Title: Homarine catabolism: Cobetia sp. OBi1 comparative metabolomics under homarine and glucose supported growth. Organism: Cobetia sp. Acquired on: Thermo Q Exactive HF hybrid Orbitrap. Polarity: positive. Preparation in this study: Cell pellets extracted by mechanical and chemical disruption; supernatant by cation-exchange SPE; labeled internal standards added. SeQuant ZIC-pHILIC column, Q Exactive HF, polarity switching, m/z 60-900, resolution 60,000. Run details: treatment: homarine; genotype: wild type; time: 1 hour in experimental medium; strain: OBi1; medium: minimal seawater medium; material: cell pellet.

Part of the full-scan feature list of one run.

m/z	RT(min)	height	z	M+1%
226.053	0.08	8.6e4	-	-
108.045	0.08	7.6e4	-	-
124.039	0.08	7.5e4	-	-
103.051	0.08	6.7e4	-	-
236.073	0.08	6.7e4	-	-
175.054	0.08	2.9e4	-	-
123.092	0.10	7.6e4	-	-
186.149	0.10	7.4e4	-	-
68.050	0.10	6.6e4	-	-
154.086	0.10	6.0e4	-	-
81.070	0.10	4.9e4	-	-
397.166	0.11	8.4e4	-	-
73.040	0.11	7.8e4	-	-
520.355	0.11	7.3e4	-	-
101.108	0.11	7.0e4	-	-
117.114	0.11	6.8e4	-	-
62.982	0.11	6.4e4	-	-
128.107	0.11	5.0e4	-	-
161.165	0.11	5.0e4	-	-
176.139	0.11	4.0e4	-	-
82.066	0.11	3.0e4	-	-
95.086	0.11	2.5e4	-	-
166.015	0.13	8.3e4	-	-
60.064	0.13	7.1e4	-	-
189.090	0.13	5.1e4	-	-
168.069	0.13	4.9e4	-	-
124.076	0.13	4.9e4	-	-
128.071	0.13	4.9e4	-	-
126.091	0.13	4.5e4	-	-
127.050	0.13	4.4e4	-	-
152.071	0.13	3.5e4	-	-
142.159	0.13	3.2e4	-	-
141.102	0.13	2.8e4	-	-
109.101	0.13	2.4e4	-	-
142.086	0.13	2.4e4	-	-
131.043	0.13	2.0e4	-	-
123.081	0.13	1.7e4	-	-
150.091	0.13	1.6e4	-	-
227.121	0.13	1.5e4	-	-
383.400	0.15	8.2e4	1	41
136.076	0.15	2.7e4	-	-
436.342	0.15	2.6e4	-	-
208.191	0.15	1.8e4	-	-
369.135	0.16	7.5e4	-	-
363.088	0.16	4.7e4	-	-
96.056	0.16	4.1e4	-	-
69.045	0.16	3.5e4	-	-
382.130	0.16	3.2e4	-	-
95.019	0.16	3.2e4	-	-
270.148	0.16	3.0e4	-	-
521.358	0.16	2.1e4	-	-
179.064	0.16	2.1e4	-	-
286.213	0.16	2.0e4	-	-
148.112	0.16	1.9e4	-	-
113.046	0.16	1.4e4	-	-
396.395	0.16	1.4e4	-	-
180.159	0.18	6.3e4	-	-
358.201	0.18	3.3e4	-	-
286.117	0.18	2.4e4	-	-
149.117	0.18	2.0e4	-	-
428.276	0.18	1.8e4	-	-
306.181	0.18	1.2e4	-	-
123.941	0.18	8.8e3	-	-
533.350	0.18	8.2e3	-	-
181.014	0.18	7.6e3	-	-
189.135	0.19	1.2e4	-	-
193.002	0.19	1.2e4	-	-
288.113	0.19	1.1e4	-	-
405.023	0.19	7.5e3	-	-
108.081	0.21	5.3e4	-	-
708.512	0.21	4.3e4	-	-
357.967	0.21	3.0e4	-	-
106.065	0.21	1.9e4	-	-
219.899	0.21	9.9e3	-	-
123.100	0.21	9.0e3	-	-
80.948	0.21	8.5e3	-	-
191.111	0.21	7.9e3	-	-
107.045	0.23	2.4e4	-	-
130.065	0.23	2.2e4	-	-
302.305	0.23	2.0e4	-	-
427.140	0.23	1.2e4	-	-
178.986	0.23	1.1e4	-	-
129.091	0.23	9.0e3	-	-
430.036	0.24	1.7e4	-	-
359.966	0.24	1.7e4	-	-
334.222	0.24	1.0e4	-	-
432.034	0.26	1.0e4	-	-
461.273	0.26	9.8e3	-	-
141.091	0.26	9.3e3	-	-
80.027	0.28	1.4e4	-	-
355.102	0.28	1.3e4	-	-
85.040	0.28	1.1e4	-	-
139.075	0.28	7.9e3	-	-
536.166	0.29	2.3e4	-	-
403.025	0.29	2.0e4	-	-
235.081	0.29	1.3e4	-	-
237.946	0.29	1.1e4	-	-
135.076	0.31	7.4e4	-	-
384.978	0.31	3.6e4	-	-
172.153	0.31	1.8e4	-	-
228.232	0.31	8.9e3	-	-
318.191	0.31	8.6e3	-	-
306.191	0.31	8.6e3	-	-
139.087	0.31	8.4e3	-	-
218.211	0.31	8.2e3	-	-
125.096	0.33	7.9e3	-	-
244.191	0.33	7.5e3	-	-
364.233	0.34	8.9e3	-	-
384.358	0.36	1.0e4	-	-
212.033	0.36	8.3e3	-	-
288.113	0.36	8.1e3	-	-
121.076	0.38	7.7e3	-	-
108.058	0.40	1.9e4	-	-
336.326	0.40	9.5e3	-	-
239.944	0.40	8.3e3	-	-
166.059	0.45	9.8e3	-	-
178.123	0.47	2.8e4	-	-
318.028	0.47	1.7e4	-	-
384.146	0.47	1.6e4	-	-
188.024	0.47	1.2e4	-	-
310.926	0.47	8.8e3	-	-
207.018	0.48	1.1e4	-	-
443.031	0.48	9.8e3	-	-
399.394	0.48	9.6e3	-	-
350.326	0.48	8.1e3	-	-
170.129	0.48	7.8e3	-	-
335.978	0.50	2.2e4	-	-
123.081	0.50	1.7e4	-	-
394.353	0.50	8.8e3	-	-
161.165	0.50	8.3e3	-	-
526.431	0.50	8.0e3	-	-
354.939	0.50	8.0e3	-	-
174.185	0.52	7.6e3	-	-
123.100	0.55	1.1e4	-	-
158.097	0.57	1.3e4	-	-
371.327	0.57	8.5e3	-	-
168.123	0.57	8.5e3	-	-
234.918	0.57	7.5e3	-	-
114.075	0.59	8.6e3	-	-
129.139	0.59	8.0e3	-	-
350.217	0.59	7.8e3	-	-
193.095	0.60	9.8e3	-	-
468.389	0.62	7.5e3	-	-
352.233	0.65	7.9e3	-	-
130.050	0.67	9.6e3	-	-
337.047	0.67	8.0e3	-	-
226.211	0.69	1.1e4	-	-
150.027	0.69	8.5e3	-	-
396.109	0.69	7.7e3	-	-
478.865	0.69	7.5e3	-	-
124.112	0.72	8.2e3	-	-
339.088	0.74	2.0e4	-	-
250.051	0.76	2.5e4	-	-
406.243	0.76	7.5e3	-	-
241.059	0.78	2.0e4	-	-
227.102	0.78	7.7e3	-	-
294.952	0.81	1.6e4	-	-
189.020	0.81	9.2e3	-	-
112.062	0.83	8.0e4	-	-
96.056	0.83	3.8e4	-	-
120.056	0.83	1.9e4	-	-
190.957	0.83	1.0e4	-	-
97.051	0.83	8.2e3	-	-
323.269	0.83	8.2e3	-	-
432.034	0.83	7.9e3	-	-
212.074	0.86	2.4e4	-	-
474.893	0.86	8.8e3	-	-
104.027	0.86	7.6e3	-	-
332.186	0.88	1.2e4	-	-
123.081	0.89	1.5e4	-	-
108.058	0.89	1.3e4	-	-
493.327	0.89	1.0e4	-	-
452.394	0.89	8.5e3	-	-
164.136	0.89	7.6e3	-	-
368.097	0.91	1.3e4	-	-
217.089	0.91	9.3e3	-	-
272.143	0.91	8.9e3	-	-
346.222	0.91	7.8e3	-	-
226.053	0.93	8.3e3	-	-
121.101	0.93	8.2e3	-	-
272.970	0.96	5.1e4	-	-
82.053	0.96	2.0e4	-	-
123.080	0.96	1.6e4	-	-
443.031	0.96	9.5e3	-	-
218.154	0.96	9.0e3	-	-
243.055	0.98	9.5e3	-	-
234.918	1.00	8.9e3	-	-
212.033	1.00	8.3e3	-	-
120.091	1.00	7.9e3	-	-
552.871	1.00	7.7e3	-	-
423.183	1.01	1.1e4	-	-
135.047	1.01	9.0e3	-	-
139.095	1.03	7.6e3	-	-
313.996	1.08	4.6e4	-	-
482.405	1.08	1.1e4	-	-
108.058	1.10	1.3e4	-	-
445.165	1.10	8.7e3	-	-
227.090	1.12	7.6e3	-	-
228.232	1.15	8.1e3	-	-
182.118	1.17	9.7e3	-	-
